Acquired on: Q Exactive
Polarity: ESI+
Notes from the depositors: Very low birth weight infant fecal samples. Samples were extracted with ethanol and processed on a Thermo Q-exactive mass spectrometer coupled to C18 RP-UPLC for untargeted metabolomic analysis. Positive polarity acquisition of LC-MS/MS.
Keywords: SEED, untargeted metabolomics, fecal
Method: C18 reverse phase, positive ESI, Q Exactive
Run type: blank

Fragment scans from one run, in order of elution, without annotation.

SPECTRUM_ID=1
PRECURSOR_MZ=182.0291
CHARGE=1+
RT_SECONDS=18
|m/z|intensità|
|:-:|:-:|
|159.013|100|
|113.964|51|
|131.974|22|
|130.982|16|
|144.997|14|
|116.966|13|
|159.969|13|
|141.959|10|
|160.014|9|
|156.997|8|
|125.060|7|
|158.017|7|
|72.937|6|
|165.091|6|
|123.080|5|
|123.044|5|
|95.049|5|
|137.096|4|
|90.948|3|
|93.070|3|
|97.065|3|
|95.085|3|
|99.044|3|
|80.945|3|
|119.086|2|
$$$$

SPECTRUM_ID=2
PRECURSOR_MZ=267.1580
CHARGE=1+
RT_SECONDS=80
|m/z|intensità|
|:-:|:-:|
|267.156|100|
|209.117|37|
|249.148|32|
|99.044|30|
|59.050|24|
|81.070|12|
|191.106|12|
|231.137|10|
|167.106|9|
|119.085|9|
|145.101|9|
|149.096|9|
|121.065|8|
|107.086|8|
|93.070|8|
|171.117|8|
|173.095|8|
|213.862|7|
|127.075|6|
|197.013|6|
|108.074|6|
|71.049|6|
|57.034|6|
|55.980|5|
$$$$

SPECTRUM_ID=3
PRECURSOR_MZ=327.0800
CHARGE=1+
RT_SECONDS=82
|m/z|intensità|
|:-:|:-:|
|247.119|100|
|134.047|20|
|248.122|16|
|149.072|11|
|89.060|5|
|247.142|4|
|221.808|3|
|84.004|2|
$$$$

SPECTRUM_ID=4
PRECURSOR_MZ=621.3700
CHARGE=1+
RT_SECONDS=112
|m/z|intensità|
|:-:|:-:|
|184.170|100|
|84.081|14|
|298.203|13|
|481.001|8|
|534.464|8|
|192.899|7|
$$$$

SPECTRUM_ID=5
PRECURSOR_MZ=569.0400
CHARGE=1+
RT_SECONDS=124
|m/z|intensità|
|:-:|:-:|
|156.011|100|
|285.020|57|
|249.112|44|
|108.044|19|
|286.023|7|
|92.049|7|
|157.015|3|
|68.050|2|
$$$$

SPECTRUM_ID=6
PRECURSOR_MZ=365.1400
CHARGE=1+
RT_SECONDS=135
|m/z|intensità|
|:-:|:-:|
|365.136|100|
|98.100|3|
|342.108|3|
|243.100|3|
|77.109|2|
|349.823|2|
|97.035|2|
|339.671|2|
|334.853|2|
|342.725|2|
|97.065|2|
$$$$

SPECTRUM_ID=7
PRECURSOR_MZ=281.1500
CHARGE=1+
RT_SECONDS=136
|m/z|intensità|
|:-:|:-:|
|107.049|100|
|133.065|60|
|187.112|43|
|147.081|36|
|161.096|19|
|82.945|11|
|71.049|8|
|95.049|8|
|81.070|7|
|123.080|7|
|121.064|7|
|263.163|6|
|198.851|6|
|127.112|5|
|135.080|5|
|134.068|5|
|105.070|5|
|99.044|5|
|145.008|4|
$$$$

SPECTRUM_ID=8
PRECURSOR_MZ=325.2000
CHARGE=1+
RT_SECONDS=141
|m/z|intensità|
|:-:|:-:|
|325.197|100|
|59.050|11|
|117.091|7|
|80.948|6|
|181.050|5|
|219.101|4|
|133.065|4|
|281.213|4|
|64.978|4|
$$$$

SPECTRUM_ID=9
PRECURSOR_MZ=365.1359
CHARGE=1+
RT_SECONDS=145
|m/z|intensità|
|:-:|:-:|
|365.136|100|
|80.948|3|
|90.977|3|
|202.108|2|
|96.007|2|
|68.988|2|
$$$$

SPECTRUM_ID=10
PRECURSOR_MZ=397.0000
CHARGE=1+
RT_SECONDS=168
|m/z|intensità|
|:-:|:-:|
|220.028|100|
|204.033|77|
|267.993|59|
|397.004|19|
|221.031|8|
|180.031|8|
|169.064|7|
|140.068|6|
|194.139|4|
|205.037|4|
$$$$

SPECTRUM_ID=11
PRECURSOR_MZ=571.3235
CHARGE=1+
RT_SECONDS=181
|m/z|intensità|
|:-:|:-:|
|202.107|100|
|123.117|16|
|145.050|14|
|203.111|11|
|140.068|9|
|81.070|5|
|162.076|4|
|571.321|4|
|84.081|4|
|146.052|2|
$$$$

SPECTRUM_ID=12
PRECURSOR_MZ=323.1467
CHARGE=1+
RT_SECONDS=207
|m/z|intensità|
|:-:|:-:|
|323.147|100|
|59.050|5|
|140.187|5|
|173.043|5|
|137.000|4|
|98.068|4|
|84.081|4|
$$$$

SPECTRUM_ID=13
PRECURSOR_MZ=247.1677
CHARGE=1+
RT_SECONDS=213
|m/z|intensità|
|:-:|:-:|
|124.087|100|
|87.044|23|
|101.060|12|
|172.097|7|
|186.112|6|
|125.091|3|
$$$$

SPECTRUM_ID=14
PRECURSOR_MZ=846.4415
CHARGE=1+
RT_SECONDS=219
|m/z|intensità|
|:-:|:-:|
|119.086|100|
|135.080|29|
|415.212|11|
|120.089|8|
|129.054|4|
|281.137|3|
|107.086|2|
$$$$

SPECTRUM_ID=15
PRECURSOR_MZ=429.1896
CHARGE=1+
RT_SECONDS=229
|m/z|intensità|
|:-:|:-:|
|133.065|100|
|90.977|14|
|134.069|11|
|279.122|6|
|158.965|6|
|226.952|4|
|111.044|3|
|311.293|3|
|80.948|2|
$$$$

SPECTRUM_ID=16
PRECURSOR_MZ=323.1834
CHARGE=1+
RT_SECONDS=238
|m/z|intensità|
|:-:|:-:|
|323.183|100|
|277.176|12|
|101.060|11|
|251.124|10|
|149.024|10|
|95.085|10|
|259.229|9|
|57.034|8|
|69.070|8|
|57.909|7|
$$$$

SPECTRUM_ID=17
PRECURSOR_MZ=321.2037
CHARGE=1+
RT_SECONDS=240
|m/z|intensità|
|:-:|:-:|
|321.203|100|
|275.199|10|
|82.080|7|
|94.046|7|
$$$$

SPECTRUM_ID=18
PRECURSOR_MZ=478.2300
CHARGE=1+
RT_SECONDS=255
|m/z|intensità|
|:-:|:-:|
|119.086|100|
|90.977|31|
|80.948|18|
|216.924|12|
|133.065|7|
|148.982|6|
|64.978|6|
|337.166|6|
|302.965|5|
|141.957|5|
|95.026|5|
|127.912|5|
|51.989|4|
|95.903|4|
$$$$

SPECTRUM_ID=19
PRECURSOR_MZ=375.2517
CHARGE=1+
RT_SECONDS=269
|m/z|intensità|
|:-:|:-:|
|375.251|100|
|90.977|17|
|348.731|3|
|62.982|3|
|266.114|3|
$$$$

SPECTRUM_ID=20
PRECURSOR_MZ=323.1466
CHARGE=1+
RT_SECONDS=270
|m/z|intensità|
|:-:|:-:|
|323.146|100|
|287.238|10|
|69.070|9|
|305.246|9|
|95.086|8|
|83.086|7|
|128.954|7|
|81.070|7|
|135.117|6|
|57.070|6|
|230.109|6|
|97.101|5|
|87.044|5|
|109.101|5|
|175.148|5|
|89.059|5|
|253.749|4|
|59.050|4|
|160.019|4|
|71.086|4|
|54.047|3|
$$$$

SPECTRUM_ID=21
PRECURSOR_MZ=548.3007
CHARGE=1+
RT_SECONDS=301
|m/z|intensità|
|:-:|:-:|
|119.086|100|
|90.977|15|
|133.065|15|
|80.948|12|
|216.923|11|
|226.951|5|
|218.920|5|
|158.964|4|
|140.068|4|
|120.089|4|
|82.945|3|
|343.222|3|
|345.200|3|
|263.126|3|
|135.080|3|
|111.044|2|
|148.982|2|
|197.870|2|
|83.049|2|
|456.428|2|
|418.406|2|
$$$$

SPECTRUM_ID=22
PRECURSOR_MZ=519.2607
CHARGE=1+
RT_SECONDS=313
|m/z|intensità|
|:-:|:-:|
|519.261|100|
|363.172|21|
|307.109|14|
|419.235|11|
|251.047|9|
|475.296|5|
|492.405|2|
|57.070|2|
|87.044|1|
|90.977|1|
$$$$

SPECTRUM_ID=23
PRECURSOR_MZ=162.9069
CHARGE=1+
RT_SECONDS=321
|m/z|intensità|
|:-:|:-:|
|105.033|100|
|113.964|9|
|90.977|8|
|106.037|7|
|116.070|6|
|131.974|4|
|123.012|4|
|72.937|3|
$$$$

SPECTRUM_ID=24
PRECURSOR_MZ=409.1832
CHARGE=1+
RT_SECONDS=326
|m/z|intensità|
|:-:|:-:|
|172.115|100|
|116.053|77|
|57.070|46|
|59.991|21|
|204.088|19|
|173.119|11|
|55.055|4|
|89.042|4|
|117.056|3|
|205.091|2|
|128.143|2|
$$$$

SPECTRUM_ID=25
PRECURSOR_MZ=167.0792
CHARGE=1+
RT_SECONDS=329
|m/z|intensità|
|:-:|:-:|
|124.087|100|
|167.080|35|
|87.044|16|
|125.082|13|
|150.066|10|
|125.091|9|
|125.071|6|
|109.076|5|
|80.948|5|
|84.044|5|
|149.071|4|
$$$$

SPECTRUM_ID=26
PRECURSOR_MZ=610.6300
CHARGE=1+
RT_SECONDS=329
|m/z|intensità|
|:-:|:-:|
|282.278|100|
|310.309|82|
|281.295|39|
|309.326|31|
|299.306|30|
|565.564|24|
|327.334|18|
|283.282|11|
|566.573|10|
|311.314|7|
|89.060|5|
|127.864|5|
|69.039|4|
|59.935|4|
$$$$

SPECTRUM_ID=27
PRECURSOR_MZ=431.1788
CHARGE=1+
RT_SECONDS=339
|m/z|intensità|
|:-:|:-:|
|431.179|100|
|119.085|21|
|135.080|5|
|149.072|1|
|304.916|1|
$$$$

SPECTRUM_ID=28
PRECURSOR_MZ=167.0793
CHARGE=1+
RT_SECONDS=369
|m/z|intensità|
|:-:|:-:|
|124.087|100|
|167.079|31|
|125.082|13|
|125.091|10|
|87.044|10|
|125.071|8|
|126.078|5|
|150.066|5|
|84.045|2|
|126.066|2|
$$$$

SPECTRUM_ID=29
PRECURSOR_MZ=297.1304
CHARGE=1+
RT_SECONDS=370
|m/z|intensità|
|:-:|:-:|
|297.131|100|
|87.044|15|
|279.230|9|
|172.097|9|
|52.930|4|
$$$$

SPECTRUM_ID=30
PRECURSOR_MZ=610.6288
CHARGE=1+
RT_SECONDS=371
|m/z|intensità|
|:-:|:-:|
|282.278|100|
|310.310|98|
|281.295|42|
|309.326|37|
|565.569|36|
|299.305|29|
|327.337|17|
|311.311|11|
|50.910|5|
$$$$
